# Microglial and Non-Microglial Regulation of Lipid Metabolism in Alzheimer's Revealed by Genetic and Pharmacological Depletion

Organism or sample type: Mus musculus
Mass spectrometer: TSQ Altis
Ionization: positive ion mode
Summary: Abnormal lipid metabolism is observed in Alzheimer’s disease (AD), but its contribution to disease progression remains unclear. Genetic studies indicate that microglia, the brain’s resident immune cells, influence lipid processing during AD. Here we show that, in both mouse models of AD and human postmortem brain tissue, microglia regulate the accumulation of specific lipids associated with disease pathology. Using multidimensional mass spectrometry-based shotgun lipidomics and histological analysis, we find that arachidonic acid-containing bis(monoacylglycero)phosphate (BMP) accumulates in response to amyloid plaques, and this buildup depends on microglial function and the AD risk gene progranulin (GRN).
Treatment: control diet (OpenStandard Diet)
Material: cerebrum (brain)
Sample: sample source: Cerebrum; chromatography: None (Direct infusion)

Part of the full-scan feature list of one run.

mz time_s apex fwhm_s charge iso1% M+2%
940.2 22 2.7e5 14 - - -
868.5 22 2.6e5 6 - - -
639.2 22 2.4e5 13 - - -
879.2 22 2.3e5 13 - - -
997.8 22 2.2e5 10 - - -
994.8 22 2.1e5 12 - - -
946.1 22 2.0e5 6 - - -
951.7 22 1.9e5 14 - - -
878.3 23 2.5e5 10 - - -
920.4 23 2.3e5 22 - - -
672.1 23 2.2e5 6 - - -
611.3 23 2.2e5 6 - - -
917.2 23 1.9e5 9 - - -
980.4 23 1.9e5 22 - - -
884.4 24 2.8e5 29 - - -
732.8 24 2.7e5 10 - - -
687.1 24 2.7e5 10 - - -
927.7 24 2.0e5 14 - - -
910.7 24 1.7e5 6 - - -
642.0 24 1.4e5 10 - - -
751.9 25 3.9e5 9 - - -
604.2 25 1.9e5 6 - - -
983.9 25 1.8e5 9 - - -
868.7 26 2.3e5 2 - - -
973.5 26 2.0e5 7 - - -
934.9 26 1.8e5 14 - - -
619.2 26 1.5e5 7 - - -
620.0 26 1.5e5 6 - - -
719.5 26 3.3e5 47 - - -
960.1 26 1.9e5 14 - - -
968.3 26 1.9e5 5 - - -
602.2 26 1.7e5 8 - - -
717.5 27 4.3e5 47 - - -
601.7 27 3.2e5 10 - - -
894.7 27 2.7e5 36 - - -
944.7 27 2.4e5 25 - - -
983.6 27 2.3e5 21 - - -
926.9 27 2.3e5 18 - - -
961.5 27 2.1e5 6 - - -
609.6 27 2.1e5 6 - - -
628.3 27 1.9e5 29 - - -
610.4 27 1.9e5 22 - - -
656.5 27 1.8e5 11 - - -
638.7 27 1.8e5 6 - - -
948.1 27 1.6e5 9 - - -
685.8 27 1.6e5 18 - - -
847.4 28 3.4e5 4 - - -
852.2 28 3.3e5 9 - - -
912.7 28 2.3e5 16 - - -
618.5 28 2.2e5 12 - - -
655.5 28 2.1e5 30 - - -
958.0 28 2.1e5 16 - - -
876.0 28 2.0e5 14 - - -
663.7 28 1.8e5 10 - - -
870.3 29 3.4e5 6 1 69 -
942.6 29 2.5e5 28 1 80 -
629.0 29 2.3e5 5 - - -
979.0 29 2.2e5 8 - - -
918.4 29 2.1e5 11 - - -
963.7 29 2.0e5 22 - - -
664.5 29 1.7e5 12 - - -
869.4 30 2.9e5 12 - - -
931.9 30 2.4e5 26 - - -
988.2 30 2.2e5 10 - - -
959.1 30 2.1e5 9 - - -
980.7 30 1.6e5 7 - - -
743.7 30 4.4e5 6 - - -
677.7 30 2.9e5 10 - - -
903.7 30 2.4e5 17 - - -
858.9 31 3.1e5 10 - - -
624.7 31 2.8e5 10 - - -
986.3 31 2.3e5 12 - - -
667.0 31 2.2e5 11 - - -
909.9 31 2.1e5 19 - - -
858.0 31 1.9e5 14 - - -
614.3 31 1.9e5 18 - - -
992.0 31 1.9e5 14 - - -
964.1 31 1.8e5 11 1 95 -
634.7 31 1.7e5 23 - - -
656.8 31 1.7e5 16 - - -
660.0 32 1.6e5 6 - - -
895.2 33 3.2e5 7 - - -
916.5 33 2.7e5 14 - - -
639.5 33 2.5e5 10 1 59 -
904.3 33 2.5e5 10 - - -
615.1 33 2.3e5 10 - - -
953.5 33 2.3e5 25 - - -
999.1 33 2.3e5 23 - - -
977.4 33 2.2e5 71 1 96 -
995.8 33 2.1e5 26 - - -
824.3 34 4.4e5 13 - - -
720.8 34 2.9e5 7 - - -
879.7 34 2.9e5 9 - - -
925.2 34 2.5e5 26 - - -
997.4 34 2.4e5 32 - - -
923.2 34 2.2e5 10 - - -
618.9 34 2.2e5 9 - - -
892.0 34 2.0e5 14 - - -
620.9 34 2.0e5 6 - - -
746.7 34 1.3e6 26 - - -
970.3 34 3.4e5 55 - - -
878.7 34 3.1e5 29 - - -
867.4 34 3.0e5 14 - - -
719.7 34 2.9e5 29 - - -
956.3 34 2.2e5 20 - - -
893.9 34 2.2e5 26 - - -
641.7 34 2.1e5 19 - - -
933.1 34 2.0e5 32 - - -
955.2 34 2.0e5 14 - - -
958.3 34 1.8e5 6 - - -
729.5 35 3.6e5 44 - - -
715.5 35 3.4e5 17 - - -
948.6 35 2.4e5 41 - - -
940.4 35 2.4e5 31 - - -
973.1 35 2.3e5 47 - - -
888.1 35 2.3e5 24 - - -
984.0 35 2.3e5 14 - - -
996.4 35 2.1e5 22 - - -
664.9 35 2.1e5 10 - - -
953.1 35 2.1e5 12 - - -
644.8 35 1.9e5 10 - - -
997.0 35 1.7e5 5 - - -
865.5 36 3.7e5 31 - - -
910.7 36 2.6e5 6 - - -
911.5 36 2.6e5 35 - - -
976.1 36 2.3e5 38 - - -
650.5 36 2.2e5 32 - - -
636.7 36 1.8e5 9 - - -
992.9 36 1.7e5 9 - - -
868.8 37 2.7e5 55 - - -
941.9 37 2.4e5 35 - - -
873.4 37 2.4e5 25 - - -
911.2 37 2.3e5 14 - - -
882.0 37 2.2e5 6 - - -
625.3 37 2.0e5 6 - - -
649.5 37 2.0e5 18 - - -
987.2 37 2.0e5 22 - - -
918.9 37 1.9e5 22 - - -
605.9 37 1.8e5 16 - - -
670.9 37 1.3e5 10 - - -
604.8 37 1.2e5 6 - - -
990.0 38 2.7e5 26 - - -
634.4 38 2.6e5 11 - - -
945.4 38 2.5e5 12 1 89 -
992.4 38 2.4e5 30 1 86 -
963.6 38 2.2e5 22 - - -
600.9 38 2.1e5 6 - - -
609.9 38 1.6e5 15 - - -
718.6 39 3.6e5 24 - - -
973.6 39 2.6e5 8 - - -
648.4 39 2.2e5 66 - - -
922.2 39 2.2e5 7 - - -
666.6 39 1.7e5 25 - - -
868.3 40 2.9e5 9 - - -
888.6 40 2.6e5 14 - - -
979.5 40 2.4e5 38 - - -
952.7 40 2.3e5 41 - - -
924.2 40 2.1e5 5 - - -
640.9 40 2.0e5 7 - - -
957.3 40 1.9e5 24 - - -
824.6 41 4.9e5 73 - - -
913.7 41 4.5e5 16 - - -
900.8 41 3.5e5 5 - - -
881.6 41 3.0e5 39 - - -
889.2 41 2.7e5 21 - - -
967.6 41 2.5e5 40 1 98 -
916.9 41 2.3e5 10 - - -
909.6 41 2.3e5 10 - - -
714.2 41 2.2e5 18 - - -
618.3 41 2.0e5 14 - - -
950.2 41 1.8e5 19 - - -
620.2 41 1.7e5 25 - - -
731.7 42 6.6e5 13 - - -
916.6 42 2.8e5 13 - - -
939.5 42 2.5e5 22 - - -
943.5 42 2.4e5 13 - - -
639.3 42 2.4e5 14 - - -
936.0 42 2.4e5 27 - - -
678.7 42 2.2e5 6 - - -
959.7 42 2.1e5 42 - - -
934.7 42 2.1e5 9 - - -
614.5 42 1.8e5 9 - - -
748.9 42 5.7e5 18 - - -
603.2 42 2.4e5 22 - - -
975.0 42 2.3e5 31 - - -
633.7 42 2.2e5 6 - - -
663.4 42 2.0e5 23 - - -
686.2 42 1.9e5 8 - - -
650.2 42 1.7e5 26 - - -
944.4 43 2.6e5 21 1 48 -
882.4 43 2.5e5 27 - - -
903.9 43 2.4e5 20 - - -
876.8 43 2.2e5 6 - - -
951.3 43 2.2e5 55 - - -
941.2 43 2.2e5 24 - - -
643.4 43 1.8e5 49 - - -
717.0 44 2.9e5 20 - - -
874.1 44 2.5e5 10 - - -
919.7 44 2.4e5 20 1 92 -
964.5 44 2.3e5 38 - - -
